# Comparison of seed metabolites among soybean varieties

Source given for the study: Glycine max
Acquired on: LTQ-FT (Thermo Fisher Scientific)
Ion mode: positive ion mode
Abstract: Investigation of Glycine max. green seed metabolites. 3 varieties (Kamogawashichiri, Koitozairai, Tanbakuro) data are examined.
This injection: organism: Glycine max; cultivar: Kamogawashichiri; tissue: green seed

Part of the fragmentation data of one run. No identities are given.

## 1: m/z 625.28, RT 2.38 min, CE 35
[195.17, 71] [324.28, 31] [363.42, 33] [381.32, 98] [395.24, 163] [396.24, 77] [411.38, 54] [413.22, 662] [414.22, 141] [415.19, 35] [593.33, 217] [594.37, 52] [607.36, 1000] [608.41, 458] [609.46, 40]

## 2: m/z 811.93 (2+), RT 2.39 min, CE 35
[308.28, 45] [439.28, 36] [666.12, 228] [667.01, 49] [671.44, 49] [679.82, 532] [680.59, 553] [681.65, 59] [722.67, 260] [723.55, 70] [727.79, 98] [728.77, 38] [736.37, 878] [737.13, 1000] [788.18, 287] [789.24, 64] [792.91, 45] [793.70, 110] [994.51, 56] [1065.57, 125] [1066.60, 89] [1164.55, 294] [1165.65, 151] [1166.58, 71] [1221.70, 102] [1222.72, 75]

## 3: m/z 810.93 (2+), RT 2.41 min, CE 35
[665.74, 88] [666.50, 82] [680.07, 556] [680.91, 179] [722.85, 156] [727.54, 60] [728.67, 34] [736.62, 1000] [737.55, 204] [788.19, 169] [789.20, 39] [792.86, 47] [793.61, 52] [994.49, 46] [1065.59, 61] [1066.69, 38] [1164.71, 174] [1165.70, 81] [1166.65, 43] [1221.66, 91] [1222.59, 32]

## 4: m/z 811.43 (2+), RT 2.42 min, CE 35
[308.26, 30] [666.11, 148] [680.09, 596] [681.12, 127] [722.38, 120] [723.19, 80] [736.67, 1000] [737.61, 158] [780.21, 32] [788.16, 178] [789.13, 37] [793.28, 75] [994.62, 37] [1065.56, 71] [1066.64, 57] [1164.64, 174] [1165.70, 110] [1166.69, 43] [1221.60, 82] [1222.69, 36]

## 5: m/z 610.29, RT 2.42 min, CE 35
[195.10, 146] [236.21, 108] [365.41, 126] [366.37, 54] [368.29, 94] [369.33, 38] [380.17, 34] [395.43, 34] [397.26, 994] [398.35, 228] [434.39, 46] [436.14, 113] [448.32, 1000] [449.31, 265] [450.37, 38] [577.39, 265] [578.34, 91] [591.53, 31] [592.46, 30]

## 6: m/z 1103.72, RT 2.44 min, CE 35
[339.36, 75] [485.42, 157] [486.39, 98] [504.30, 32] [514.54, 33] [536.24, 42] [607.33, 88] [632.47, 84] [647.34, 205] [648.42, 104] [649.36, 48] [665.27, 1000] [666.25, 399] [667.47, 71] [745.51, 40] [746.46, 31] [834.60, 32] [859.56, 47] [891.33, 60] [892.38, 202] [893.49, 84] [1043.47, 291] [1044.46, 189] [1045.49, 72] [1083.71, 206] [1084.68, 102] [1085.67, 36]

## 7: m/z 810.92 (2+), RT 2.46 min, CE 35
[308.34, 43] [421.31, 31] [666.20, 306] [667.15, 64] [680.09, 950] [681.14, 151] [722.34, 85] [723.08, 150] [727.87, 115] [736.45, 1000] [737.14, 722] [738.06, 72] [788.05, 198] [788.90, 68] [793.20, 103] [794.24, 51] [994.58, 81] [995.54, 39] [1065.53, 114] [1066.57, 82] [1164.59, 314] [1165.61, 187] [1166.59, 49] [1221.52, 160] [1222.67, 96] [1223.71, 39]

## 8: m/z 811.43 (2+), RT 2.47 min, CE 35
[308.38, 34] [666.11, 142] [667.20, 32] [680.13, 592] [681.18, 127] [722.73, 169] [727.45, 32] [736.63, 1000] [737.61, 239] [787.85, 92] [788.64, 115] [792.89, 65] [793.59, 58] [994.59, 40] [995.63, 30] [1065.59, 65] [1066.52, 58] [1164.61, 190] [1165.64, 129] [1166.71, 36] [1221.63, 71] [1222.70, 37]

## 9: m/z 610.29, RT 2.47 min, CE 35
[195.10, 151] [236.23, 70] [365.24, 145] [366.37, 40] [368.20, 95] [369.34, 49] [395.35, 33] [396.42, 65] [397.26, 1000] [398.32, 272] [434.21, 35] [436.15, 129] [437.39, 39] [448.26, 995] [449.27, 257] [450.39, 47] [577.28, 287] [578.36, 60] [592.39, 35]

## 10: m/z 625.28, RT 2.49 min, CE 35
[195.09, 45] [336.51, 30] [381.29, 72] [395.23, 164] [396.29, 79] [411.39, 64] [413.22, 578] [414.33, 113] [448.29, 35] [593.36, 180] [594.31, 72] [607.36, 1000] [608.45, 294] [609.35, 54]

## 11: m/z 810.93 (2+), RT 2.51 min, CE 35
[308.32, 58] [439.24, 41] [456.32, 39] [665.89, 217] [666.65, 124] [679.91, 633] [680.62, 521] [681.55, 69] [722.62, 255] [723.66, 63] [727.60, 100] [728.33, 39] [736.36, 1000] [737.10, 899] [738.03, 79] [780.44, 44] [787.98, 150] [788.65, 188] [793.42, 137] [794.25, 40] [994.48, 88] [1065.62, 155] [1066.62, 98] [1164.61, 338] [1165.64, 162] [1166.70, 74] [1221.64, 168] [1222.63, 97]

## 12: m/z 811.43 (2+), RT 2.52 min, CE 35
[308.34, 38] [665.91, 81] [666.58, 110] [680.09, 573] [681.14, 140] [722.69, 148] [723.64, 35] [727.72, 69] [736.64, 1000] [737.58, 184] [788.10, 142] [789.10, 43] [793.09, 75] [794.08, 47] [994.52, 42] [1065.59, 70] [1066.54, 48] [1164.57, 208] [1165.65, 115] [1166.64, 44] [1221.67, 74] [1222.69, 59] [1223.70, 31]

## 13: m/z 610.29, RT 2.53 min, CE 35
[195.20, 131] [236.21, 76] [365.26, 131] [366.37, 39] [368.28, 84] [369.32, 32] [395.28, 44] [397.22, 985] [398.30, 273] [436.38, 93] [448.30, 1000] [449.27, 200] [577.31, 197] [578.33, 88]

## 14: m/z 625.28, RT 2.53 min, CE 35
[381.44, 125] [382.34, 32] [395.28, 125] [396.41, 47] [411.33, 39] [413.25, 470] [414.34, 142] [593.29, 100] [594.44, 38] [607.38, 1000] [608.46, 408]

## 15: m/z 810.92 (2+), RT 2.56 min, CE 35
[308.29, 31] [666.07, 182] [667.10, 37] [680.12, 640] [681.15, 132] [722.40, 81] [723.07, 78] [727.73, 63] [736.64, 1000] [737.44, 143] [738.05, 58] [788.22, 173] [793.43, 97] [994.59, 38] [995.64, 32] [1065.52, 86] [1066.67, 59] [1164.62, 198] [1165.65, 84] [1166.71, 36] [1221.62, 63] [1222.59, 50]

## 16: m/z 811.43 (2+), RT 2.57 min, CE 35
[308.31, 37] [665.85, 81] [666.62, 116] [680.11, 537] [681.04, 173] [722.45, 124] [723.10, 112] [727.85, 71] [736.67, 1000] [737.49, 165] [738.11, 44] [788.15, 148] [789.04, 54] [793.25, 69] [994.54, 43] [1065.57, 70] [1066.61, 34] [1164.63, 205] [1165.60, 106] [1166.60, 43] [1221.64, 77] [1222.74, 65]

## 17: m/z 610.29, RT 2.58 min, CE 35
[174.24, 31] [195.12, 169] [236.30, 77] [365.28, 103] [366.31, 59] [368.26, 114] [369.31, 33] [381.31, 38] [395.46, 42] [396.57, 78] [397.29, 970] [398.29, 253] [399.23, 39] [434.29, 33] [436.23, 118] [448.28, 1000] [449.31, 241] [450.39, 40] [577.35, 235] [578.37, 70] [591.39, 43]

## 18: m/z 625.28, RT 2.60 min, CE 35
[293.58, 34] [381.39, 46] [395.27, 99] [396.20, 42] [411.25, 68] [413.44, 461] [414.37, 119] [593.26, 83] [594.43, 61] [607.33, 1000] [608.26, 240]

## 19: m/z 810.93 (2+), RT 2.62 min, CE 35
[666.19, 228] [666.99, 48] [680.11, 662] [681.05, 89] [722.56, 169] [723.50, 59] [728.42, 40] [736.66, 1000] [737.66, 242] [788.14, 197] [789.17, 42] [793.33, 88] [994.53, 59] [1065.54, 108] [1066.64, 38] [1164.63, 212] [1165.54, 87] [1166.60, 36] [1221.56, 88] [1222.54, 69] [1223.51, 37]

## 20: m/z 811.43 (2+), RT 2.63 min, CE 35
[666.06, 164] [671.53, 31] [680.09, 583] [681.00, 119] [722.55, 119] [723.36, 44] [727.59, 45] [728.42, 62] [736.63, 1000] [737.57, 180] [787.92, 107] [788.67, 125] [793.24, 72] [994.33, 32] [1065.53, 57] [1066.50, 59] [1164.59, 215] [1165.61, 109] [1166.65, 52] [1221.64, 82] [1222.71, 81]

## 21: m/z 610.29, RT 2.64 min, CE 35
[195.14, 153] [236.26, 64] [365.24, 124] [366.34, 48] [368.35, 98] [395.37, 33] [397.24, 1000] [398.32, 233] [436.21, 114] [448.30, 892] [449.29, 240] [577.35, 225] [578.33, 52] [592.37, 38]

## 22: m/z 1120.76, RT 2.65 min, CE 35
[357.45, 84] [504.63, 52] [571.00, 54] [607.54, 56] [665.34, 452] [666.25, 635] [667.59, 142] [800.18, 41] [819.52, 50] [833.42, 44] [834.44, 55] [892.41, 225] [893.63, 264] [989.79, 38] [1044.29, 245] [1084.62, 310] [1085.25, 94] [1093.65, 125] [1102.51, 1000] [1103.63, 77]

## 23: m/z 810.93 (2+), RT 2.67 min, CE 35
[666.12, 156] [667.09, 40] [679.87, 332] [680.52, 274] [681.33, 76] [722.66, 124] [723.61, 50] [727.90, 48] [736.63, 1000] [737.56, 203] [787.78, 68] [788.43, 93] [789.31, 47] [793.41, 102] [994.52, 46] [1065.56, 79] [1066.59, 38] [1164.57, 209] [1165.63, 99] [1166.71, 33] [1221.66, 80] [1222.63, 50]

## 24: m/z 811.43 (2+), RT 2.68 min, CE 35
[308.28, 44] [456.25, 37] [657.79, 38] [666.08, 234] [667.13, 76] [680.14, 973] [681.10, 182] [722.67, 227] [723.74, 72] [727.82, 88] [728.45, 48] [736.38, 854] [737.11, 1000] [738.07, 63] [780.60, 40] [787.86, 157] [788.61, 146] [793.18, 117] [793.86, 59] [994.59, 88] [1065.47, 97] [1066.64, 76] [1164.65, 277] [1165.65, 183] [1166.74, 40] [1221.62, 124] [1222.59, 101] [1223.70, 37]

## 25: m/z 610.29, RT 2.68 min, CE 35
[174.15, 40] [195.14, 191] [236.18, 71] [365.35, 122] [366.29, 40] [368.26, 108] [381.32, 32] [395.32, 31] [396.27, 70] [397.28, 952] [398.27, 249] [413.28, 40] [436.23, 130] [448.29, 1000] [449.28, 276] [450.35, 35] [577.29, 244] [578.34, 74] [591.26, 31] [592.35, 35]

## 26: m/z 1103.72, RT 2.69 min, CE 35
[339.30, 79] [357.32, 37] [485.40, 163] [486.36, 68] [504.32, 48] [607.41, 85] [608.33, 34] [632.34, 65] [647.27, 236] [648.25, 63] [665.30, 1000] [666.40, 393] [667.48, 84] [745.23, 39] [834.50, 39] [859.96, 35] [873.43, 37] [891.74, 42] [892.42, 149] [893.32, 83] [1043.44, 330] [1044.56, 266] [1045.68, 59] [1083.62, 160] [1084.62, 145] [1085.61, 41]

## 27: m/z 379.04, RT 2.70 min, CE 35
[309.96, 1000] [311.01, 129] [311.98, 250]

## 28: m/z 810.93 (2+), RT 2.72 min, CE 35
[308.22, 40] [666.01, 159] [666.87, 43] [680.09, 661] [681.13, 131] [722.69, 116] [727.60, 79] [728.43, 43] [736.65, 1000] [737.59, 233] [788.10, 173] [789.15, 47] [793.62, 120] [994.62, 61] [1065.50, 92] [1066.51, 46] [1164.59, 232] [1165.61, 109] [1166.74, 39] [1221.55, 50] [1222.65, 50]

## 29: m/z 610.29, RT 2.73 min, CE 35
[174.21, 33] [195.21, 154] [236.30, 78] [365.26, 112] [366.32, 53] [368.21, 127] [369.32, 41] [395.27, 46] [396.41, 81] [397.29, 1000] [398.38, 265] [399.25, 32] [434.33, 52] [436.17, 119] [448.28, 997] [449.27, 228] [450.34, 48] [577.32, 240] [578.27, 84] [579.45, 30] [591.50, 33] [592.42, 38] [593.52, 38]

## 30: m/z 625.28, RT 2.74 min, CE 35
[195.25, 63] [381.37, 92] [395.29, 185] [396.38, 66] [411.28, 48] [413.35, 564] [414.36, 173] [592.74, 33] [593.40, 80] [594.27, 48] [607.38, 1000] [608.49, 306]

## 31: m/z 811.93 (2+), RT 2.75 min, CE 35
[308.29, 44] [421.32, 37] [439.18, 45] [538.19, 59] [666.10, 263] [667.00, 46] [680.14, 982] [681.18, 206] [722.69, 239] [723.54, 63] [727.75, 147] [728.70, 39] [736.38, 934] [737.09, 1000] [738.07, 122] [787.70, 83] [788.31, 306] [792.82, 72] [793.72, 150] [994.44, 78] [1065.57, 104] [1066.65, 101] [1164.57, 265] [1165.53, 168] [1166.70, 67] [1221.64, 173] [1222.56, 67] [1223.66, 51]

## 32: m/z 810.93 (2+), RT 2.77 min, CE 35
[308.33, 44] [666.15, 291] [667.26, 66] [680.11, 974] [681.07, 203] [722.66, 327] [723.56, 112] [727.70, 86] [728.55, 48] [736.30, 710] [737.06, 1000] [738.04, 45] [764.25, 31] [787.85, 147] [788.63, 177] [793.22, 175] [794.16, 49] [994.46, 56] [1065.63, 161] [1066.56, 94] [1164.63, 306] [1165.58, 125] [1166.67, 92] [1221.71, 146] [1222.65, 86] [1223.45, 40]

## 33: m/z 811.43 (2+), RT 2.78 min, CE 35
[308.26, 51] [456.28, 42] [666.12, 255] [666.92, 51] [671.63, 39] [680.11, 1000] [681.10, 153] [713.62, 37] [722.67, 218] [723.69, 68] [728.03, 81] [736.40, 862] [737.08, 971] [738.00, 155] [780.69, 41] [788.18, 273] [789.08, 70] [793.10, 151] [794.62, 34] [994.57, 76] [995.49, 39] [1065.51, 125] [1066.47, 74] [1164.59, 281] [1165.62, 197] [1166.68, 72] [1221.70, 128] [1222.67, 94]

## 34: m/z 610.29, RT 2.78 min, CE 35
[174.22, 31] [195.12, 175] [236.25, 84] [365.31, 154] [366.32, 43] [368.27, 79] [397.20, 1000] [398.28, 227] [434.19, 33] [436.27, 118] [437.31, 36] [448.28, 943] [449.30, 167] [577.29, 218] [578.30, 75] [592.29, 38]

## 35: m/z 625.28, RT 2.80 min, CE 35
[195.22, 36] [381.31, 52] [395.20, 133] [396.24, 49] [411.35, 72] [413.23, 510] [414.27, 103] [593.26, 87] [594.47, 33] [607.35, 1000] [608.52, 256] [609.45, 32]

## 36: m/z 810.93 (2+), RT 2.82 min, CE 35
[665.85, 123] [666.60, 130] [671.11, 38] [680.10, 619] [681.03, 107] [722.67, 193] [723.50, 37] [727.78, 54] [736.65, 1000] [737.57, 215] [788.12, 164] [793.35, 69] [794.30, 41] [994.47, 62] [1065.50, 82] [1066.53, 58] [1164.62, 198] [1165.63, 121] [1166.66, 44] [1221.61, 79] [1222.71, 66]

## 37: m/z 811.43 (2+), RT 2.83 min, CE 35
[308.14, 42] [666.06, 120] [667.00, 39] [680.06, 480] [681.07, 172] [722.65, 116] [723.43, 40] [727.71, 44] [736.65, 1000] [737.62, 214] [788.15, 192] [789.17, 37] [793.32, 87] [794.21, 47] [994.52, 44] [1065.53, 57] [1066.53, 61] [1164.58, 195] [1165.58, 131] [1166.62, 40] [1221.59, 75] [1222.58, 40]

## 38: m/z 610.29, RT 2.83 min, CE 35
[195.20, 178] [236.33, 70] [365.31, 141] [366.32, 45] [368.27, 82] [396.65, 106] [397.30, 929] [398.30, 265] [399.33, 42] [436.28, 126] [437.36, 44] [448.29, 1000] [449.28, 215] [577.34, 266] [578.38, 76]

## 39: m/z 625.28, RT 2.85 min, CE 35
[324.16, 50] [381.34, 59] [382.49, 32] [395.30, 206] [396.34, 35] [411.23, 51] [413.25, 493] [414.29, 121] [448.23, 31] [593.26, 164] [607.37, 1000] [608.42, 327] [609.44, 32]

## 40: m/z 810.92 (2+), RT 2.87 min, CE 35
[308.32, 34] [665.84, 101] [666.60, 103] [680.10, 660] [681.06, 136] [722.43, 114] [723.16, 94] [727.67, 63] [736.64, 1000] [737.69, 255] [788.10, 146] [788.97, 47] [793.57, 55] [994.43, 42] [1065.53, 69] [1066.62, 38] [1164.58, 175] [1165.60, 116] [1166.76, 38] [1221.67, 82] [1222.71, 74]

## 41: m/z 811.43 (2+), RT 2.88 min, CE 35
[308.21, 31] [665.82, 104] [666.59, 105] [680.15, 531] [681.07, 103] [722.41, 88] [723.03, 105] [727.61, 60] [736.69, 1000] [737.62, 169] [788.17, 132] [788.98, 49] [793.34, 72] [794.14, 50] [994.52, 32] [1065.55, 98] [1066.52, 44] [1164.68, 200] [1165.64, 102] [1166.58, 41] [1221.66, 59] [1222.65, 30]

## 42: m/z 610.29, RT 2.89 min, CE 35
[195.15, 161] [236.28, 80] [365.41, 132] [368.23, 120] [395.31, 39] [397.19, 1000] [398.22, 227] [399.39, 48] [436.21, 129] [448.25, 942] [449.26, 265] [450.28, 70] [577.31, 237] [578.25, 85]

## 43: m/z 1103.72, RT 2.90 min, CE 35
[339.27, 78] [485.39, 114] [486.25, 160] [504.25, 36] [536.30, 56] [607.41, 87] [608.34, 40] [619.77, 33] [647.33, 227] [648.27, 102] [665.41, 1000] [666.37, 423] [667.29, 69] [745.23, 34] [834.65, 58] [859.33, 77] [891.50, 95] [892.48, 198] [893.46, 51] [988.55, 40] [1043.53, 387] [1044.61, 143] [1045.56, 48] [1083.73, 225] [1084.75, 124] [1085.66, 62]

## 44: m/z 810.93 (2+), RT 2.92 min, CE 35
[308.27, 30] [666.13, 170] [679.84, 330] [680.61, 374] [722.41, 100] [723.15, 75] [727.80, 63] [736.67, 1000] [737.60, 172] [788.10, 112] [788.84, 34] [793.31, 90] [794.15, 41] [994.62, 59] [1065.55, 72] [1066.60, 52] [1164.54, 196] [1165.61, 118] [1166.64, 59] [1221.66, 89] [1222.66, 51]

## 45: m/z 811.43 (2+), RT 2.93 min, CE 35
[308.23, 35] [666.00, 68] [666.70, 55] [680.14, 458] [681.05, 117] [722.66, 118] [723.46, 58] [727.63, 80] [736.63, 1000] [737.57, 182] [788.15, 162] [788.95, 50] [793.17, 62] [793.93, 34] [994.52, 43] [1065.57, 77] [1066.63, 37] [1164.65, 166] [1165.62, 103] [1221.63, 88] [1222.59, 77]

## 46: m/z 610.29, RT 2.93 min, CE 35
[192.13, 31] [195.10, 161] [236.31, 78] [365.25, 128] [366.29, 61] [368.21, 112] [395.30, 62] [397.23, 1000] [398.36, 250] [399.38, 35] [436.22, 136] [448.27, 976] [449.28, 273] [450.25, 38] [577.32, 285] [578.42, 90] [591.44, 40] [592.28, 47]

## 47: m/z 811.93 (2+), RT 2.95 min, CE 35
[308.29, 37] [665.79, 104] [666.56, 95] [680.12, 539] [681.03, 97] [722.71, 146] [727.73, 63] [736.64, 1000] [737.46, 241] [738.17, 41] [788.18, 168] [789.20, 43] [793.60, 79] [794.52, 33] [994.45, 43] [1065.54, 70] [1066.62, 39] [1164.57, 187] [1165.64, 103] [1166.66, 43] [1221.66, 78] [1222.62, 56]

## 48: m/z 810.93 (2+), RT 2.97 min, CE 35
[308.18, 35] [665.85, 70] [666.65, 83] [679.83, 308] [680.59, 365] [681.69, 39] [722.70, 160] [723.65, 34] [727.53, 47] [728.20, 50] [736.67, 1000] [737.56, 193] [787.88, 58] [788.67, 119] [793.21, 78] [994.55, 32] [1065.51, 72] [1066.57, 48] [1164.62, 182] [1165.72, 122] [1221.59, 83] [1222.68, 52]

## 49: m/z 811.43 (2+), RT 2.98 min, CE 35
[308.22, 50] [665.95, 152] [666.57, 150] [667.39, 36] [671.34, 60] [679.92, 583] [680.53, 492] [681.58, 49] [722.66, 205] [723.49, 80] [727.73, 53] [728.63, 50] [736.45, 950] [737.10, 1000] [787.92, 221] [788.64, 205] [789.74, 33] [793.20, 102] [793.92, 102] [994.49, 74] [1065.60, 110] [1066.55, 70] [1067.61, 37] [1164.72, 276] [1165.59, 140] [1166.63, 68] [1221.62, 222] [1222.67, 97]

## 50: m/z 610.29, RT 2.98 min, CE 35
[195.22, 177] [236.21, 65] [365.31, 96] [366.30, 48] [368.29, 115] [396.56, 117] [397.30, 950] [398.26, 240] [399.28, 37] [434.17, 30] [436.21, 144] [448.29, 1000] [449.31, 267] [450.42, 41] [577.35, 253] [578.45, 74] [592.36, 40]

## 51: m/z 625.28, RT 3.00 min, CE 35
[195.20, 32] [381.27, 109] [395.38, 111] [396.28, 68] [411.30, 90] [412.55, 59] [413.28, 566] [414.36, 82] [452.40, 36] [593.33, 176] [607.38, 1000] [608.42, 330] [609.38, 37]
